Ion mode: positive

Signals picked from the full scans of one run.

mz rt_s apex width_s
325.051 74 4.7e1 4
276.005 74 1.9e1 6
102.059 74 1.6e1 16
517.003 76 1.2e1 6
396.037 77 2.3e1 5
133.064 77 1.8e1 5
476.166 77 1.4e1 2
138.061 77 1.1e1 4
495.034 78 1.3e1 4
489.190 78 1.1e1 4
141.964 78 3.0e1 6
527.163 79 1.2e1 2
138.058 79 1.2e1 3
460.207 79 4.7e1 4
152.062 80 6.3e1 4
219.108 80 5.0e1 2
101.028 80 1.2e1 4
136.067 80 5.5e1 4
124.043 81 5.3e1 4
134.045 81 2.0e1 9
203.060 82 1.5e1 4
157.018 82 2.8e1 4
451.047 82 1.6e1 4
275.993 82 1.2e1 4
128.960 82 1.1e1 4
115.042 83 2.2e1 6
265.018 83 1.1e1 3
139.010 84 1.6e1 5
419.959 84 1.4e1 4
141.964 85 2.7e1 8
102.056 85 1.3e1 6
123.051 85 4.5e1 4
127.042 85 2.1e1 3
189.038 85 2.1e1 3
165.060 86 2.5e1 4
116.075 86 1.1e1 5
419.973 86 1.9e1 5
104.057 87 2.9e1 7
308.103 87 1.4e1 4
591.075 88 1.1e1 4
102.095 89 1.5e1 14
601.084 89 1.3e1 5
231.001 90 3.2e1 6
123.014 90 1.3e1 5
143.038 90 5.3e1 9
113.028 90 4.9e1 6
148.064 90 4.6e1 9
450.998 90 3.4e1 4
263.970 90 2.0e1 4
588.075 90 1.8e1 7
127.043 90 1.4e1 5
118.088 91 1.2e1 5
125.026 91 3.2e1 7
277.042 92 4.3e1 4
382.023 92 1.9e1 8
589.067 92 3.1e1 3
544.087 92 2.5e1 5
452.992 92 2.1e1 7
193.041 92 1.2e1 5
104.113 93 3.9e1 3
147.034 93 3.9e1 7
391.983 93 2.0e1 6
201.962 93 1.7e1 6
407.039 93 4.4e1 5
175.029 93 4.2e1 6
337.093 93 3.5e1 4
409.034 93 2.7e1 5
111.012 94 5.2e1 8
115.043 94 1.4e1 5
291.958 94 1.4e1 5
263.962 94 2.3e1 5
248.037 95 3.2e1 5
406.140 95 2.4e1 3
338.179 95 1.4e1 3
143.039 96 2.1e1 13
229.160 97 4.8e1 8
188.100 97 1.4e1 10
113.970 98 1.9e1 6
256.129 98 1.6e1 4
169.017 99 2.0e1 4
396.043 99 1.5e1 4
130.974 100 1.3e1 5
568.153 101 1.6e1 8
147.044 102 1.1e1 4
348.079 104 5.5e1 6
141.962 105 4.4e1 17
143.042 105 1.5e1 8
169.022 107 2.5e1 5
292.140 107 2.4e1 3
127.042 107 2.0e1 7
121.072 107 4.4e1 5
113.969 107 1.7e1 6
161.050 107 1.3e1 7
515.146 108 2.1e1 3
741.141 108 1.4e1 3
143.956 108 1.2e1 4
313.578 108 2.8e1 3
278.576 109 1.6e1 4
129.021 109 1.3e1 6
816.279 109 6.2e1 2
158.967 110 1.7e1 7
689.107 110 1.2e1 6
283.137 111 1.3e1 5
113.968 112 2.3e1 5
145.015 112 1.7e1 3
205.041 112 4.4e1 9
275.574 112 1.3e1 5
524.200 113 5.2e1 2
119.055 113 4.2e1 5
289.981 113 3.5e1 3
667.086 113 3.3e1 3
259.048 113 2.8e1 5
213.988 113 2.6e1 3
290.983 113 2.5e1 3
381.089 113 1.7e1 5
418.151 113 1.3e1 5
230.161 113 1.3e1 6
221.092 113 2.5e1 4
113.971 114 2.7e1 6
189.963 114 1.5e1 5
219.141 114 3.9e1 3
159.030 114 2.3e1 5
157.053 114 1.1e1 4
159.033 115 2.4e1 4
102.094 115 1.6e1 5
189.130 115 2.9e1 4
169.018 116 4.1e1 5
213.129 116 1.7e1 3
158.970 117 3.0e1 7
155.007 117 1.5e1 5
242.161 118 1.1e1 3
128.962 118 1.3e1 3
589.122 119 1.2e1 5
229.162 119 6.0e1 5
121.071 119 3.1e1 4
247.134 120 4.1e1 9
113.965 120 2.4e1 7
375.229 120 1.2e1 5
780.315 121 6.2e1 3
544.178 121 1.2e1 5
474.219 122 3.3e1 3
258.149 122 3.1e1 6
116.074 122 3.4e1 5
288.210 122 3.0e1 4
385.271 122 2.2e1 3
193.136 122 1.8e1 4
158.964 125 2.2e1 4
136.073 125 1.6e1 3
171.114 125 1.7e1 4
241.164 126 4.5e1 4
261.146 126 4.9e1 4
130.973 126 2.1e1 4
148.065 126 1.1e1 3
171.035 127 1.6e1 5
334.169 127 4.9e1 5
184.069 127 2.2e1 3
400.159 127 1.3e1 4
317.201 127 1.1e1 6
422.121 129 3.4e1 4
114.978 129 1.4e1 6
306.042 129 1.2e1 3
158.969 130 3.4e1 8
369.074 130 1.3e1 4
113.968 131 4.3e1 11
366.146 131 1.8e1 2
128.956 131 2.0e1 3
568.141 132 5.9e1 4
203.076 132 2.3e1 5
186.965 132 1.7e1 4
155.004 132 2.8e1 7
130.969 133 2.0e1 5
113.966 135 4.1e1 9
109.035 136 1.1e1 4
490.257 137 1.1e1 3
347.200 138 2.7e1 3
141.061 138 1.7e1 3
353.152 138 1.2e1 7
389.208 138 1.1e1 6
147.082 139 1.2e1 5
286.145 139 3.9e1 4
206.055 139 2.2e1 3
128.956 140 2.0e1 6
268.109 140 1.1e1 3
388.228 140 3.3e1 4
203.060 142 1.5e1 4
215.149 142 3.5e1 4
297.113 142 2.1e1 3
166.088 142 2.0e1 6
179.054 144 5.8e1 6
332.195 144 1.1e1 5
121.088 144 1.8e1 5
186.964 144 1.4e1 6
158.963 145 3.4e1 6
535.136 145 2.7e1 6
130.968 145 2.3e1 8
305.130 146 4.7e1 3
138.056 146 1.2e1 4
215.143 147 3.6e1 9
158.967 147 3.6e1 2
111.027 147 1.6e1 6
417.249 148 1.6e1 3
348.184 149 1.4e1 4
116.079 149 3.2e1 4
338.106 150 4.8e1 3
114.970 150 1.1e1 3
286.184 150 4.7e1 5
128.953 150 2.0e1 5
564.128 150 1.1e1 5
219.972 151 3.8e1 4
180.090 151 2.1e1 6
243.996 151 1.7e1 3
149.062 152 5.1e1 4
107.050 153 2.5e1 4
452.176 153 5.6e1 6
103.056 153 4.8e1 4
338.112 153 4.8e1 4
745.369 153 4.1e1 3
331.202 153 2.9e1 3
482.221 153 2.6e1 5
745.383 155 4.1e1 4
395.142 155 3.5e1 4
201.015 155 1.1e1 6
137.064 155 5.0e1 3
344.082 156 3.7e1 4
130.968 156 2.0e1 6
128.955 156 2.1e1 4
111.025 157 1.9e1 8
317.186 158 4.3e1 2
384.011 158 2.5e1 2
215.148 158 1.7e1 4
155.035 158 4.6e1 3
200.146 158 1.9e1 3
370.007 159 5.6e1 4
169.057 159 4.5e1 4
227.115 159 3.1e1 3
132.101 159 1.5e1 4
664.174 159 1.8e1 3
171.069 160 3.1e1 4
195.127 160 3.0e1 5
217.110 160 2.0e1 4
332.182 160 1.4e1 3
166.095 161 3.0e1 4
130.972 161 1.9e1 6
441.152 162 4.2e1 3
242.106 162 4.9e1 3
290.175 163 3.0e1 3
155.001 163 2.7e1 7
279.138 164 5.4e1 4
331.206 164 2.9e1 3
201.131 164 2.7e1 4
158.090 164 3.5e1 5
360.226 164 1.6e1 4
319.141 164 1.4e1 5
112.079 164 1.2e1 5
229.127 165 2.2e1 4
158.086 166 3.7e1 4
259.050 166 5.7e1 3
157.135 166 1.9e1 3
331.009 167 3.8e1 3
231.972 167 1.6e1 3
166.091 167 1.0e1 4
128.957 167 2.7e1 4
158.963 168 4.0e1 4
449.232 168 1.8e1 4
159.032 170 4.5e1 4
346.200 170 2.3e1 3
231.966 170 1.3e1 4
132.107 171 3.4e1 3
189.126 172 5.5e1 2
155.007 173 2.2e1 3
288.198 174 3.2e1 4
158.009 174 1.1e1 3
179.136 175 1.7e1 4
130.970 175 2.8e1 18
335.120 176 6.0e1 5
243.138 176 5.1e1 3
351.080 176 3.2e1 3
261.150 176 2.7e1 3
102.094 177 2.5e1 66
235.069 178 2.3e1 5
217.058 178 1.1e1 5
332.223 178 3.8e1 3
116.073 178 1.0e1 5
155.005 179 2.3e1 12
115.967 180 1.2e1 2
239.154 181 1.8e1 3
375.197 181 1.1e1 5
302.213 183 4.1e1 4
450.159 183 2.8e1 4
206.049 183 2.9e1 3
554.047 183 1.3e1 3
113.969 184 4.6e1 15
185.991 185 1.4e1 4
406.070 186 2.1e1 3
318.177 187 1.9e1 3
331.198 187 1.6e1 3
339.130 187 1.1e1 4
130.972 187 2.6e1 12
158.967 188 4.3e1 24
113.966 188 3.8e1 6
294.157 189 1.8e1 2
186.961 189 1.6e1 5
916.255 189 2.3e1 3
146.064 191 4.8e1 4
263.147 192 4.6e1 3
190.084 192 2.6e1 5
831.137 193 2.4e1 2
1221.252 193 1.8e1 3
530.120 193 1.5e1 4
113.067 193 2.2e1 4
376.181 194 3.2e1 4
195.072 194 2.1e1 3
158.003 195 1.3e1 3
115.077 196 1.3e1 3
186.971 196 1.3e1 5
474.267 197 1.8e1 3
596.139 197 1.1e1 4
513.060 199 2.6e1 3
231.070 199 1.5e1 4
302.216 199 1.4e1 4
169.055 199 2.6e1 3
283.184 200 2.2e1 3
732.181 201 2.4e1 3
191.150 201 1.1e1 3
743.205 202 3.1e1 5
916.231 202 3.6e1 3
205.099 202 1.8e1 3
524.747 203 5.7e1 5
551.928 204 3.4e1 2
155.005 204 2.4e1 6
186.960 204 1.5e1 4
568.129 204 4.2e1 3
259.117 204 2.9e1 5
449.179 205 4.8e1 6
130.971 206 2.4e1 10
339.109 206 2.2e1 5
472.250 206 2.2e1 4
303.151 207 2.4e1 3
694.102 208 2.4e1 5
583.172 209 6.3e1 3
128.960 209 2.2e1 5
111.023 210 2.0e1 9
112.018 210 1.1e1 10
339.121 211 2.1e1 4
341.143 211 1.8e1 5
158.967 211 4.9e1 12
433.237 211 1.9e1 3
376.172 212 1.2e1 3
300.202 213 1.7e1 4
401.156 213 1.3e1 4
727.184 214 1.7e1 4
780.182 214 1.6e1 3
603.294 214 1.4e1 3
186.965 215 1.3e1 5
603.137 216 3.8e1 4
293.119 216 3.4e1 5
1796.355 216 2.7e1 3
675.096 216 1.2e1 4
608.614 216 5.6e1 3
564.151 216 5.0e1 3
595.140 216 2.6e1 4
1217.228 216 2.5e1 3
1274.256 216 1.9e1 3
338.558 217 1.5e1 4
349.267 218 3.6e1 5
625.130 218 1.1e1 5
457.137 219 1.7e1 5
468.039 219 1.3e1 4
450.114 219 3.7e1 2
565.158 219 3.2e1 6
845.215 220 2.6e1 2
293.121 220 5.4e1 3
147.125 220 1.7e1 3
147.051 221 3.2e1 6
393.160 221 1.6e1 4
302.216 221 1.6e1 3
263.145 222 3.5e1 6
437.205 223 5.4e1 4
757.206 223 1.2e1 3
141.964 224 6.4e1 37
495.298 224 1.2e1 4
407.173 225 2.0e1 4
113.969 225 4.8e1 15
158.967 225 4.2e1 13
130.970 226 2.2e1 15
111.022 226 2.1e1 8
876.209 227 2.5e1 3
345.224 227 2.4e1 3
332.232 227 1.6e1 5
1214.223 228 5.8e1 4
680.076 228 4.7e1 5
681.088 228 3.7e1 4
1217.211 228 2.1e1 5
587.339 228 1.1e1 3
607.612 228 4.6e1 3
608.609 228 3.3e1 3
683.085 228 1.5e1 2
629.139 228 1.3e1 4
318.215 229 3.6e1 3
1795.354 229 2.8e1 4
